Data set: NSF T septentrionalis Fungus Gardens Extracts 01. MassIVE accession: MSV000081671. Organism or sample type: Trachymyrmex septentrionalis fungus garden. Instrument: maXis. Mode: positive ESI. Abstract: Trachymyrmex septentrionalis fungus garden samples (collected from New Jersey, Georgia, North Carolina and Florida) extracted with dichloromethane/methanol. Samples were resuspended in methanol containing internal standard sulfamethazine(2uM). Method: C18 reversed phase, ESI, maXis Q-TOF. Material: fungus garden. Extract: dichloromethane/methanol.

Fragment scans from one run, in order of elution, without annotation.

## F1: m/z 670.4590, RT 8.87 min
#M/Z, norm. int.
670.4566, 100
653.4763, 23
652.4616, 21
650.4554, 17
505.3221, 13
351.1412, 10
441.1531, 8
536.3017, 8
654.4906, 8
447.2821, 8
634.4626, 7
493.4384, 7
349.2231, 7
576.5141, 6
369.3017, 6
355.0674, 6
206.1299, 6
389.2469, 6
332.2955, 6
319.2626, 6
515.0786, 5
651.4668, 5
573.9915, 5
301.3135, 5
483.6613, 5
390.2462, 5
607.5425, 5
651.0737, 5

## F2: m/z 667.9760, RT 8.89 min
#M/Z, norm. int.
523.4694, 100
652.4656, 94
525.4740, 62
650.4495, 54
239.2318, 44
447.2924, 42
524.4746, 38
186.1214, 35
495.4421, 34
233.1757, 33
649.5468, 32
503.3253, 28
445.2874, 27
619.4146, 24
313.3009, 23
371.2575, 23
371.2021, 22
594.4445, 22
526.4780, 22
493.2154, 22
204.1547, 21
353.2195, 21
635.4631, 21
303.1524, 20
389.2464, 20
609.9721, 19
523.7817, 19
665.4161, 19

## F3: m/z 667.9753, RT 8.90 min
#M/Z, norm. int.
523.4785, 100
524.4717, 76
652.4648, 65
650.4540, 60
233.1750, 58
525.4728, 48
650.5448, 45
651.4493, 43
505.3348, 42
563.3785, 39
239.2322, 38
389.2498, 38
506.3330, 32
621.4164, 31
268.2993, 30
533.2736, 29
666.2249, 27
593.4393, 27
211.2053, 26
285.2448, 26
283.2583, 26
351.3040, 26
653.4816, 26
387.1001, 25
575.1649, 25
387.2418, 25
656.2216, 24
665.4486, 24

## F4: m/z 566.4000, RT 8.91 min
#M/Z, norm. int.
191.1443, 100
399.2671, 43
192.1402, 27
294.1327, 20
417.0712, 18
522.3443, 18
295.2168, 17
444.3152, 17
193.1233, 15
297.8434, 15
298.2869, 15
254.0754, 15
194.0839, 14
343.2045, 14
283.2852, 13
239.1405, 13
253.0759, 13
282.2805, 12
311.1858, 12
239.1745, 11
245.1202, 11
309.1515, 11
416.2602, 10
551.5062, 10
516.4566, 9
397.2659, 9
447.1836, 8
512.4965, 8

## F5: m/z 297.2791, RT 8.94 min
#M/Z, norm. int.
252.2710, 100
193.1921, 66
206.8348, 66
253.2678, 47
261.2608, 45
288.0699, 32
205.1968, 29

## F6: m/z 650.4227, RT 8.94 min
#M/Z, norm. int.
590.4002, 100
650.4154, 45
478.2719, 30
396.2744, 28
568.4117, 22
374.2612, 21
591.4405, 20
591.3903, 20
376.2190, 19
618.4714, 18
588.9957, 17
589.4336, 17
285.2468, 17
353.2188, 16
563.4376, 16
397.2860, 15
434.2836, 15
371.1420, 15
306.2395, 14
373.2982, 14
479.2769, 13
193.1405, 13
217.1042, 13
417.2049, 13
508.4012, 12
551.4781, 12
418.2765, 12
450.4883, 12

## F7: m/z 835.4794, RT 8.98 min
#M/Z, norm. int.
835.4822, 100
248.1549, 6
808.0021, 5
832.4507, 4
292.9068, 4
833.4888, 4
177.1073, 4
537.1723, 4
720.5427, 3
720.4922, 3
445.1678, 3
815.5305, 3
563.4346, 3
185.0168, 3
577.5200, 3
677.4316, 3
701.4385, 3
595.9219, 3
650.4122, 3
283.0178, 3
308.1723, 3
342.2089, 3
816.4225, 3
616.5396, 3
325.2255, 3
552.3578, 3
178.1642, 3
832.9608, 3

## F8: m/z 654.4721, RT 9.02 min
#M/Z, norm. int.
311.2928, 100
654.4741, 85
244.0780, 81
312.2955, 26
247.1321, 24
530.3408, 22
636.4694, 21
619.4510, 18
315.0592, 18
235.0926, 18
206.0453, 17
219.0696, 17
261.1605, 17
280.9374, 16
183.1157, 16
319.2026, 15
618.4374, 15
226.0678, 14
555.2674, 14
591.4154, 13
275.1276, 13
227.1403, 13
293.0425, 12
245.0939, 12
258.1585, 12
629.3957, 12
341.2200, 11
312.1372, 11

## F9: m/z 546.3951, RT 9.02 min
#M/Z, norm. int.
437.2132, 100
185.0761, 76
291.1864, 64
434.2496, 63
321.1503, 58
221.0416, 53
208.0703, 45
325.2929, 43
544.4200, 43
233.9656, 42
371.2647, 42
189.0967, 41
223.1312, 40
266.2081, 38
231.1758, 32
511.2993, 32
177.0875, 32
260.1330, 32
376.1846, 31
435.2592, 31
233.1563, 30
317.1559, 29
534.3472, 29
543.4277, 27
483.3857, 25
255.0843, 25
437.3482, 24
413.2686, 23

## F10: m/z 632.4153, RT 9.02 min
#M/Z, norm. int.
632.4194, 100
293.1709, 34
572.3787, 34
266.1365, 31
573.4014, 30
294.1743, 24
211.0998, 20
308.1462, 20
629.4411, 20
460.2624, 17
520.2871, 17
385.2899, 16
521.2864, 16
630.3951, 16
320.9840, 15
321.2480, 15
245.1296, 15
576.3185, 14
244.1349, 14
444.3704, 13
490.4565, 13
564.3580, 13
376.3117, 13
304.1090, 12
347.1910, 12
412.9566, 12
532.3990, 12
303.8296, 12

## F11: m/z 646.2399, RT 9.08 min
#M/Z, norm. int.
438.1746, 100
439.1727, 35
646.2355, 34
213.1133, 17
335.1801, 13
237.0808, 13
361.9887, 12
451.3806, 12
474.1099, 11
341.9944, 10
352.7964, 10
590.3962, 10
335.2604, 10
373.2831, 10
377.1731, 9
377.2414, 9
354.1746, 9
391.3119, 9
459.3875, 9
643.2952, 9
644.6797, 9
644.4302, 9
643.3459, 8
601.4813, 8
351.2639, 8
476.0500, 8
205.0996, 7
456.3011, 7

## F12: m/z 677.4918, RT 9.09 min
#M/Z, norm. int.
675.4717, 100
538.4911, 97
537.4903, 87
548.3868, 82
674.4836, 78
577.5189, 61
349.2604, 48
197.1611, 46
287.8468, 45
630.2866, 42
268.2679, 41
271.1147, 39
672.5311, 36
411.3591, 35
539.4904, 33
549.4932, 33
381.1855, 33
464.2524, 32
342.0048, 32
535.4653, 31
617.4029, 30
390.1097, 30
675.4134, 30
677.4998, 29
299.2583, 29
481.9598, 29
505.2744, 28
509.4518, 27

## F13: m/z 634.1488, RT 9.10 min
#M/Z, norm. int.
634.1476, 100
632.4119, 40
293.1707, 37
223.0662, 25
358.0667, 22
357.0670, 21
632.2846, 19
224.0706, 16
251.1265, 16
355.0760, 16
301.0598, 16
248.1300, 14
299.0580, 13
477.3182, 12
266.1432, 12
361.0224, 12
229.1244, 11
356.0741, 11
268.9955, 10
289.0093, 10
319.1862, 10
286.0047, 10
225.0446, 10
257.1005, 9
568.3456, 9
216.1325, 9
452.2333, 9
294.1717, 9

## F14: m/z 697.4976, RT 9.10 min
#M/Z, norm. int.
360.3215, 100
361.3263, 43
523.4694, 31
509.4484, 14
601.5347, 14
580.5200, 13
597.4907, 12
563.3751, 12
362.3300, 10
524.4885, 9
351.3011, 8
297.0847, 8
217.1935, 8
662.4906, 8
337.0988, 8
511.3333, 8
605.0237, 8
694.4574, 7
389.2616, 7
505.3254, 7
215.2668, 7
600.5113, 7
387.2565, 7
503.3170, 7
535.1012, 7
255.1550, 6
614.4727, 6
273.2583, 6

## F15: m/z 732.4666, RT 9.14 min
#M/Z, norm. int.
732.4625, 100
672.4555, 13
306.1713, 13
589.5761, 11
719.5099, 11
395.3075, 11
673.4567, 10
589.4744, 10
729.4292, 9
324.1763, 8
307.1691, 7
474.3880, 7
518.3315, 7
672.5527, 6
396.3179, 6
670.4437, 6
325.2721, 6
500.3047, 6
295.1124, 6
591.5442, 6
341.2054, 6
247.0830, 6
573.4766, 5
310.1845, 5
590.5135, 5
395.3542, 5
398.2987, 5
486.2761, 5

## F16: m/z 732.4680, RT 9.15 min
#M/Z, norm. int.
732.4652, 100
730.5305, 33
589.5186, 27
306.1656, 26
591.5525, 16
207.0203, 16
730.4562, 16
672.4414, 14
289.1781, 14
265.2557, 13
324.1794, 12
259.2701, 12
245.1314, 12
615.3873, 11
186.0770, 11
339.2859, 11
719.5200, 11
275.1584, 10
293.1458, 10
439.1227, 10
232.1740, 10
561.3979, 9
321.1717, 9
473.4062, 9
559.3368, 9
587.5070, 8
191.1037, 8
177.0749, 8

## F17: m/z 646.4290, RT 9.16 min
#M/Z, norm. int.
646.4324, 100
234.1503, 19
586.4119, 16
534.3053, 14
587.4118, 13
290.1768, 9
591.3873, 8
250.1445, 7
644.4057, 7
405.3104, 6
201.1290, 6
422.1774, 6
206.0912, 6
474.2705, 6
191.1401, 6
389.1923, 6
414.2519, 6
584.3893, 6
391.2207, 6
644.6348, 6
258.1547, 5
256.2704, 5
535.3043, 5
338.3378, 5
263.1423, 5
636.1603, 5
556.3703, 5
301.8055, 4

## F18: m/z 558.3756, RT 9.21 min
#M/Z, norm. int.
558.3776, 100
446.2502, 98
254.1392, 44
447.2564, 42
334.1299, 36
290.1419, 29
197.0805, 25
498.3678, 22
448.2655, 20
388.2438, 19
236.1375, 19
500.3745, 19
179.0639, 18
193.0845, 17
221.0820, 16
223.0648, 15
386.2283, 15
180.0800, 15
276.1229, 15
235.0980, 14
175.0270, 14
201.0961, 13
338.2522, 13
402.2615, 13
226.0443, 12
181.1250, 12
555.2554, 12
338.0943, 11

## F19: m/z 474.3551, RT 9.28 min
#M/Z, norm. int.
474.3541, 100
362.2274, 62
363.2271, 27
471.3711, 14
250.1040, 14
472.3466, 11
212.0824, 10
214.0651, 9
184.8923, 9
217.0805, 8
364.0785, 8
200.1515, 8
364.2297, 8
472.7149, 7
307.1015, 7
471.4648, 6
455.2310, 6
315.8113, 6
327.8062, 5
305.1627, 5
186.0221, 5
293.1332, 4
455.1589, 4
392.3133, 3

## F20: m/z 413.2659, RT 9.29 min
#M/Z, norm. int.
301.1430, 100
203.1438, 16
189.0180, 16
411.3442, 14
185.9489, 14
234.0144, 13
183.9095, 12
395.3740, 11
225.0510, 11
291.1391, 11
267.1761, 10
191.0171, 10
299.1352, 10
219.1046, 9
287.1357, 8
303.1499, 8
319.1521, 8
411.3035, 8
190.0120, 7
357.9185, 4

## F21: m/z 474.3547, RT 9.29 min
#M/Z, norm. int.
474.3566, 100
362.2322, 37
363.2272, 16
191.1853, 12
249.1003, 10
255.1126, 9
197.0828, 8
195.0648, 8
471.3550, 8
182.1599, 8
224.1185, 6
301.1367, 5
229.1014, 5
364.1806, 4
379.2700, 4
265.1598, 3
363.0526, 3

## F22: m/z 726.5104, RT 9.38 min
#M/Z, norm. int.
337.1016, 100
413.2681, 97
683.4541, 50
589.5190, 48
586.4822, 33
663.4774, 29
564.5109, 26
343.2037, 26
674.5002, 26
361.2168, 25
299.2702, 22
563.5039, 21
338.1070, 20
340.1331, 20
362.2122, 20
265.1386, 19
535.4707, 19
585.5087, 18
723.4978, 18
590.5381, 17
293.1041, 17
267.0334, 16
359.1905, 16
296.2507, 16
685.4761, 16
585.4686, 16
197.0824, 16
677.1038, 15

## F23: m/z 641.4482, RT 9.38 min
#M/Z, norm. int.
477.3184, 100
335.1943, 31
205.1702, 31
282.1448, 26
478.3249, 22
263.1281, 21
317.1892, 21
189.1133, 20
281.1411, 19
529.3295, 16
271.1993, 16
479.3221, 15
539.4063, 15
641.4559, 14
391.2817, 14
247.0065, 14
248.1278, 14
262.1751, 13
242.1234, 13
638.6739, 12
425.7298, 11
220.1348, 11
269.1577, 11
485.3596, 10
328.2292, 10
468.2208, 10
639.6697, 10
201.0207, 10

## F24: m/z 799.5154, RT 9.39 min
#M/Z, norm. int.
799.5167, 100
413.2747, 10
653.4594, 6
523.4830, 4
559.3087, 4
539.4866, 3
347.2915, 3
563.5092, 3
797.4867, 3
315.1024, 2
537.4933, 2
227.1965, 2
541.1813, 2
206.1535, 2
392.2991, 2
549.4805, 2
245.9269, 2
298.1454, 2
409.2512, 2
456.2473, 2
657.3536, 2
190.1294, 2
303.0482, 2
678.2922, 2
365.1925, 2
569.7866, 2
740.4621, 2
419.2584, 2

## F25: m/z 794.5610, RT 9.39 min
#M/Z, norm. int.
241.2160, 100
191.1851, 49
242.2176, 39
734.4697, 39
209.1909, 26
735.4785, 25
405.1464, 23
395.1371, 22
736.4828, 21
559.3004, 20
413.2704, 19
243.2250, 17
738.5104, 17
501.1203, 16
523.4696, 16
294.9867, 15
788.4514, 15
482.5810, 14
366.1485, 14
227.1972, 13
454.2774, 13
547.2318, 13
537.4965, 13
275.1278, 13
405.0985, 13
547.4482, 12
611.5170, 12
463.1957, 12

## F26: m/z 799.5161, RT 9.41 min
#M/Z, norm. int.
799.5181, 100
523.4688, 9
797.5468, 8
413.2561, 7
796.5316, 7
563.4988, 7
290.0327, 6
559.3254, 5
466.1476, 5
741.4935, 5
423.2590, 4
551.3544, 4
722.4941, 4
454.1137, 4
487.1467, 4
510.1708, 4
795.7728, 4
408.0627, 4
184.0778, 4
468.2030, 4
260.9246, 4
736.5266, 4
655.3705, 4
331.1212, 4
377.2797, 4
325.2097, 4
564.4973, 4
343.2024, 4

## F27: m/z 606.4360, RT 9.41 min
#M/Z, norm. int.
336.1790, 100
276.1570, 81
258.1468, 78
235.1313, 68
322.1687, 46
434.2921, 44
295.2052, 42
217.1207, 41
494.3109, 40
382.1877, 36
606.4331, 33
337.1851, 26
364.1746, 23
304.1593, 15
356.1125, 14
604.5525, 14
432.1718, 12
495.3080, 12
230.1551, 12
259.1473, 12
201.1304, 11
231.1693, 11
410.1860, 11
340.1752, 11
280.1502, 11
441.1811, 10
281.1535, 10
190.1193, 10

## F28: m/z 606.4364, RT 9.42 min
#M/Z, norm. int.
295.2063, 100
276.1590, 89
336.1803, 82
322.1629, 69
217.1238, 42
235.1319, 38
258.1494, 35
606.4337, 32
434.2850, 32
435.3043, 31
364.1747, 30
323.1702, 26
189.1324, 23
207.1415, 19
337.1912, 19
494.3332, 16
193.1205, 16
217.1656, 15
259.1521, 15
365.1925, 14
281.1523, 13
190.1232, 12
324.1713, 12
294.1683, 11
499.4776, 11
382.1931, 10
234.1459, 10
336.2231, 10

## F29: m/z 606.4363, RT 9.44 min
#M/Z, norm. int.
258.1502, 100
322.1704, 90
235.1316, 67
434.2882, 66
217.1219, 56
276.1553, 51
323.1677, 38
336.1774, 38
295.2085, 34
554.2269, 22
324.1758, 22
604.4945, 21
382.1856, 21
494.3100, 21
281.1641, 18
236.1396, 17
295.1757, 17
387.3795, 17
408.1627, 16
485.0184, 16
177.0902, 16
294.1745, 16
349.2394, 16
403.1164, 15
547.2892, 15
281.1893, 15
495.3186, 15
586.6190, 15

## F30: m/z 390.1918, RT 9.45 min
#M/Z, norm. int.
390.1971, 100
167.9922, 28
341.2933, 19
273.1757, 18
210.1873, 17
235.1091, 17
277.1103, 16
170.0286, 14
305.8064, 13
241.0955, 13
372.1838, 13
370.3612, 11
291.2654, 10
299.0571, 9
179.9911, 7
222.0017, 7
350.2297, 7
168.0206, 5

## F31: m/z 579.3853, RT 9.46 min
#M/Z, norm. int.
579.3847, 100
467.2588, 57
466.2556, 22
409.1615, 19
489.2839, 19
299.2089, 17
188.8923, 17
576.3674, 17
337.0996, 14
221.0919, 13
390.3715, 13
475.3687, 13
517.3802, 13
332.2477, 12
523.3160, 12
335.6685, 12
303.2610, 11
527.4540, 11
256.2594, 11
281.1787, 11
468.2584, 10
394.2048, 10
450.0042, 9
497.4034, 9
460.0339, 8
212.0596, 8
519.0624, 7
260.1105, 7

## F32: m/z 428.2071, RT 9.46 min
#M/Z, norm. int.
316.0845, 100
428.2082, 81
372.1422, 79
191.1451, 71
260.0203, 39
317.0863, 29
192.1439, 19
373.1520, 18
318.0753, 15
189.1295, 11
201.1583, 9
343.1851, 8
301.1093, 7
262.0159, 7
247.0035, 7
354.8041, 7
199.1441, 6
221.0824, 6
271.2417, 6
187.0064, 5
297.1014, 5
228.9049, 5
194.1417, 5
316.2128, 5
209.1219, 5
340.3249, 5
374.1297, 5
388.3619, 5

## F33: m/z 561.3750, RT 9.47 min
#M/Z, norm. int.
282.2787, 100
310.3092, 90
309.3215, 41
561.3810, 41
327.3419, 24
254.1389, 24
558.4335, 23
237.1058, 21
299.3050, 21
251.0489, 20
559.3738, 19
474.3499, 19
338.1241, 14
341.1970, 14
317.8894, 14
235.0950, 13
238.1094, 12
333.1444, 12
401.9407, 12
559.4843, 12
255.2055, 11
465.3937, 11
559.5227, 10
449.2530, 10
457.1389, 10
310.3650, 9
392.0817, 9
559.4598, 8

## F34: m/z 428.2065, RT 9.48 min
#M/Z, norm. int.
316.0821, 100
372.1437, 76
428.2108, 75
191.1405, 33
260.0196, 31
374.1425, 18
192.1500, 14
166.9866, 13
317.0865, 11
411.3609, 11
319.0759, 11
167.9838, 10
373.1428, 10
271.9879, 9
229.1567, 8
261.0225, 8
213.1647, 8
216.1186, 8
313.2940, 7
345.2938, 7
177.1626, 7
369.3231, 7
253.1919, 7
251.1710, 6
261.1794, 6
318.0768, 6
302.7986, 6
426.4101, 5

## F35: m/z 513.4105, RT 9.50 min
#M/Z, norm. int.
513.4101, 100
187.1505, 10
347.2120, 10
210.0986, 9
431.0600, 9
307.1021, 8
234.1193, 8
327.2351, 8
446.2936, 8
398.1121, 7
203.1794, 6
466.2825, 6
474.8160, 6
283.2729, 5
422.7975, 5
373.1478, 4

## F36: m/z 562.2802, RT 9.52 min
#M/Z, norm. int.
247.2056, 100
310.3120, 65
282.2801, 54
562.2845, 27
356.1149, 19
248.2120, 15
233.1534, 13
327.3386, 10
309.3264, 10
395.2921, 8
299.3052, 8
281.2942, 7
506.2289, 6
189.1278, 4
231.1743, 4
191.1461, 4

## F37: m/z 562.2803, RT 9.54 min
#M/Z, norm. int.
247.2055, 100
282.2790, 63
310.3101, 43
562.2805, 16
309.3259, 15
248.2081, 12
299.3068, 11
395.2935, 9
281.2943, 8
189.1280, 8
356.1125, 7
327.3354, 7
311.3097, 4

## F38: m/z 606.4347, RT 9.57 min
#M/Z, norm. int.
322.1649, 100
276.1577, 32
304.1546, 19
606.4360, 18
434.2921, 17
323.1672, 16
258.1534, 11
277.1623, 7
262.1407, 7
435.2899, 6
416.2787, 6
235.1327, 6
546.3997, 6
192.0656, 5
259.1516, 5
305.1566, 4
217.1241, 4

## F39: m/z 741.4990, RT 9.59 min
#M/Z, norm. int.
741.5027, 100
739.4457, 17
593.3963, 16
599.4929, 12
603.5287, 11
721.5112, 11
551.5128, 11
241.1156, 9
379.1627, 9
597.4896, 9
249.1604, 9
552.5159, 9
601.5162, 8
318.1667, 8
259.0802, 8
398.2415, 8
614.9946, 8
664.5014, 8
408.2199, 8
720.5048, 8
591.3708, 7
720.5795, 7
320.1526, 7
195.0016, 7
719.4612, 7
738.4938, 7
186.1385, 7
225.0494, 7

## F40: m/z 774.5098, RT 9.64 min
#M/Z, norm. int.
774.5105, 100
772.4991, 18
714.4863, 17
184.0751, 12
295.1124, 10
715.4893, 9
233.1715, 7
662.3908, 7
288.1639, 6
712.4694, 5
542.3452, 5
717.4819, 5
333.1785, 5
473.3646, 5
492.3172, 5
453.2270, 5
290.2076, 5
636.5140, 4
195.0128, 4
211.0599, 4
185.0771, 4
353.1758, 4
719.4949, 4
602.4157, 4
279.0130, 4
394.0652, 4
448.2924, 4
352.1846, 4

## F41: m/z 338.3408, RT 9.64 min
#M/Z, norm. int.
256.2611, 100
338.3376, 62
284.2921, 42
336.2444, 24
200.8588, 22
257.1290, 21
225.1336, 20
228.2305, 16
239.2574, 13
257.2645, 12
295.2443, 12

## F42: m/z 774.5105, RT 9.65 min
#M/Z, norm. int.
774.5102, 100
714.4908, 19
772.4907, 12
334.1648, 11
355.0704, 8
712.4749, 4
715.5057, 4
352.1626, 4
579.3513, 4
225.1125, 4
341.0281, 4
332.1479, 4
662.3766, 4
352.1975, 4
524.2466, 3
719.5126, 3
247.2092, 3
296.1197, 3
289.1557, 3
640.4791, 3
771.5033, 3
307.1754, 3
335.1725, 3
603.3802, 3
366.2334, 3
297.1313, 3
505.3501, 3
409.2248, 3

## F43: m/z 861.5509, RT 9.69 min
#M/Z, norm. int.
527.3000, 100
415.1750, 93
471.2377, 87
528.3053, 28
472.2383, 23
675.3516, 22
416.1774, 21
563.2286, 21
731.4141, 18
619.2889, 14
676.3553, 9
581.2338, 9
583.3619, 8
732.4141, 6
861.5532, 6
267.1224, 6
473.2414, 4

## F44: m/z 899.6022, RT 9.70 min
#M/Z, norm. int.
899.5991, 100
219.1759, 14
681.4384, 8
601.5321, 6
406.1771, 5
220.1803, 5
576.4756, 4
314.1731, 3
777.6149, 3
611.5275, 3
860.4635, 3
684.5058, 3
753.5221, 3
299.3145, 3
566.5131, 3
617.1596, 3
237.1106, 3
325.2772, 3
682.4312, 3
297.1770, 3
583.4042, 3
401.3556, 3
601.2566, 3
723.1722, 3
604.5541, 2
185.0966, 2
535.3208, 2
808.0013, 2

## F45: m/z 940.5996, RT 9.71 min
#M/Z, norm. int.
940.5968, 100
530.3052, 6
528.2994, 6
529.2986, 4
471.2375, 4
639.2988, 4
472.2475, 4
280.2673, 3
582.2366, 3
661.4132, 3
473.2360, 3
415.1713, 3
638.2983, 3
417.1809, 3
581.2361, 3
937.5538, 2
527.2870, 2
584.2527, 2
442.2379, 2
938.9573, 2
695.3480, 2
938.6159, 2
564.2332, 2
937.1650, 2
937.5909, 2
388.2392, 2
501.2723, 2
502.2679, 2

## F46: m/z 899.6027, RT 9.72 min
#M/Z, norm. int.
899.6018, 100
601.5172, 28
219.1760, 24
599.5027, 17
406.1955, 12
563.4911, 10
334.9962, 10
589.5267, 9
356.9910, 8
895.5585, 8
842.5750, 8
757.3417, 7
600.5204, 7
229.1600, 7
735.4863, 7
407.1751, 6
591.6666, 6
896.7059, 6
486.2914, 6
603.5187, 6
524.4529, 6
561.4814, 6
728.5101, 6
783.6398, 6
370.1154, 6
709.4709, 6
884.5004, 6
500.3049, 6

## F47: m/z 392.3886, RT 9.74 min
#M/Z, norm. int.
392.3915, 100
310.3097, 39
191.1785, 24
301.0646, 19
390.3645, 16
311.3206, 15
311.2871, 13
167.9945, 12
290.0064, 12
368.3550, 11
293.2844, 11
219.2077, 10
177.1645, 10
268.3043, 9
238.9692, 9
374.2230, 9
235.8884, 8
215.1116, 7
292.8091, 6
269.2602, 6
227.2179, 6
275.2690, 6
310.2435, 5
177.0910, 4

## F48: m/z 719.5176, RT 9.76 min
#M/Z, norm. int.
575.5053, 100
593.3734, 81
327.0811, 71
576.5045, 71
719.5140, 70
195.0012, 54
577.5132, 43
579.3626, 35
523.4683, 31
453.2107, 31
580.3621, 30
467.2368, 22
549.3323, 21
716.5963, 20
325.2729, 18
468.2309, 18
267.0941, 16
221.2306, 16
285.0969, 16
328.0833, 16
369.1167, 15
429.2876, 15
522.4197, 14
524.4766, 14
317.2076, 13
436.2037, 13
602.4579, 13
607.3382, 13

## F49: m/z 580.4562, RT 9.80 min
#M/Z, norm. int.
264.1243, 100
236.1267, 70
218.1206, 29
262.1034, 24
216.0991, 21
192.1411, 19
381.3015, 16
365.1304, 16
396.3400, 15
209.1205, 14
190.1262, 13
457.2621, 13
578.6575, 12
265.1440, 12
333.0761, 12
533.3074, 12
237.1327, 11
221.0978, 11
244.0965, 11
238.1066, 11
255.0023, 11
383.2885, 11
239.1835, 10
175.1110, 10
193.1374, 10
282.1301, 10
364.3529, 10
246.1025, 9

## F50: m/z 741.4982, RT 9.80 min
#M/Z, norm. int.
741.5015, 100
551.5067, 21
221.0445, 10
299.2681, 7
599.4989, 7
739.4512, 7
598.4824, 7
239.0598, 7
200.1005, 6
552.4919, 6
337.2692, 6
219.0998, 6
549.4703, 5
317.2459, 5
720.5114, 5
594.3698, 5
367.2770, 5
679.4810, 5
213.0742, 4
215.0839, 4
450.2821, 4
720.5582, 4
355.1299, 4
481.3468, 4
219.2091, 4
357.2161, 4
375.2157, 4
464.1444, 4

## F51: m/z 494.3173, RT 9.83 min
#M/Z, norm. int.
253.0443, 100
365.1672, 60
309.0994, 50
254.0419, 26
310.1057, 19
327.1142, 19
232.0241, 16
366.1714, 15
194.1876, 14
332.1389, 12
311.2982, 12
390.2430, 10
405.0919, 10
184.8889, 10
328.2359, 10
492.5229, 9
236.9678, 9
384.1887, 9
229.1569, 8
284.2609, 8
383.9639, 7
492.3378, 7
476.4276, 6
492.3894, 6
224.1254, 5
223.2179, 4
